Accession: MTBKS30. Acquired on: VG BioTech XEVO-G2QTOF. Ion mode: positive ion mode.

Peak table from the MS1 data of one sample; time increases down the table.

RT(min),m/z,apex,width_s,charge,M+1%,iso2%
2.85,692.167,5.1e2,17,-,-,-
2.85,711.217,5.0e2,9,-,-,-
2.85,121.064,4.2e2,7,-,-,-
2.85,105.070,3.8e2,9,-,-,-
2.85,708.184,3.5e2,22,-,-,-
2.85,107.085,1.4e2,16,-,-,-
2.87,693.212,4.4e2,11,-,-,-
2.87,516.132,2.6e2,13,-,-,-
2.87,296.063,1.3e2,9,-,-,-
2.89,550.289,7.9e2,5,-,-,-
2.89,705.156,4.7e2,7,-,-,-
2.89,320.151,4.5e2,7,-,-,-
2.89,487.130,3.5e2,10,-,-,-
2.89,182.086,2.8e2,14,-,-,-
2.89,501.148,2.4e2,12,-,-,-
2.89,689.174,2.2e2,14,-,-,-
2.89,723.190,2.0e2,19,-,-,-
2.89,389.656,1.3e2,17,-,-,-
2.91,364.140,7.1e2,6,-,-,-
2.91,177.053,5.3e2,7,-,-,-
2.91,261.142,2.5e2,10,-,-,-
2.91,155.109,1.3e2,9,-,-,-
2.93,346.123,5.5e2,5,-,-,-
2.93,776.211,4.2e2,7,-,-,-
2.93,776.238,3.5e2,6,-,-,-
2.93,183.066,2.9e2,7,-,-,-
2.93,161.132,2.4e2,8,-,-,-
2.93,405.169,1.3e2,8,-,-,-
2.96,223.133,4.0e2,7,-,-,-
2.96,361.100,2.7e2,11,-,-,-
2.96,531.138,2.1e2,8,-,-,-
2.96,167.105,2.0e2,10,-,-,-
2.96,518.145,1.7e2,10,-,-,-
2.96,372.152,1.5e2,12,-,-,-
2.96,171.140,1.5e2,7,-,-,-
2.98,389.159,5.4e2,8,-,-,-
2.98,205.122,4.5e2,8,-,-,-
2.98,705.187,3.9e2,15,-,-,-
2.98,186.956,2.7e2,7,-,-,-
2.98,325.069,2.1e2,8,-,-,-
2.98,110.020,2.0e2,18,-,-,-
2.98,171.993,1.6e2,10,-,-,-
2.98,139.075,1.4e2,10,-,-,-
2.99,658.154,4.6e2,11,-,-,-
2.99,165.093,3.8e2,6,-,-,-
2.99,323.127,2.6e2,8,-,-,-
2.99,377.094,1.6e2,6,-,-,-
2.99,213.119,1.4e2,13,-,-,-
3.00,387.209,5.0e2,4,-,-,-
3.00,165.089,3.7e2,8,-,-,-
3.00,675.190,3.1e2,12,-,-,-
3.00,130.963,2.6e2,16,-,-,-
3.00,640.276,2.5e2,4,-,-,-
3.00,219.171,2.3e2,12,-,-,-
3.00,372.145,2.3e2,6,-,-,-
3.00,341.131,2.3e2,6,-,-,-
3.00,176.072,2.2e2,2,-,-,-
3.00,153.052,2.2e2,3,-,-,-
3.00,546.211,1.8e2,2,-,-,-
3.00,518.132,1.7e2,10,-,-,-
3.00,233.153,1.3e2,5,-,-,-
3.01,387.196,7.2e2,3,-,-,-
3.01,158.960,6.7e2,14,-,-,-
3.01,343.084,3.3e2,13,-,-,-
3.01,180.101,2.4e2,4,-,-,-
3.01,141.956,2.3e2,14,-,-,-
3.01,219.178,2.0e2,15,-,-,-
3.01,369.094,1.5e2,12,-,-,-
3.01,181.123,1.4e2,11,-,-,-
3.02,493.215,7.6e2,3,1,24,-
3.02,225.148,6.8e2,9,-,-,-
3.02,158.002,4.5e2,11,-,-,-
3.02,265.151,4.4e2,3,-,-,-
3.02,710.210,3.0e2,7,-,-,-
3.02,675.178,2.7e2,7,-,-,-
3.02,330.137,2.5e2,2,-,-,-
3.02,325.105,1.9e2,4,-,-,-
3.02,141.089,1.7e2,10,-,-,-
3.03,339.107,6.8e2,6,-,-,-
3.03,130.158,5.5e2,5,-,-,-
3.03,197.079,3.7e2,4,-,-,-
3.03,167.141,1.4e2,11,-,-,-
3.04,165.054,5.6e2,9,-,-,-
3.04,499.191,3.3e2,6,-,-,-
3.04,295.103,2.5e2,9,-,-,-
3.04,761.220,2.4e2,6,-,-,-
3.04,658.142,2.3e2,8,-,-,-
3.06,173.132,5.6e2,5,-,-,-
3.06,353.200,4.8e2,6,-,-,-
3.06,201.163,3.3e2,11,-,-,-
3.06,273.060,2.4e2,10,-,-,-
3.06,475.207,1.8e2,7,-,-,-
3.06,133.099,1.7e2,13,-,-,-
3.06,506.214,1.3e2,10,-,-,-
3.06,129.053,1.3e2,12,-,-,-
3.06,723.219,1.2e2,6,-,-,-
3.10,191.142,8.0e2,6,-,-,-
3.10,181.049,7.3e2,7,-,-,-
3.10,354.095,6.7e2,6,-,-,-
3.10,400.162,6.0e2,7,-,-,-
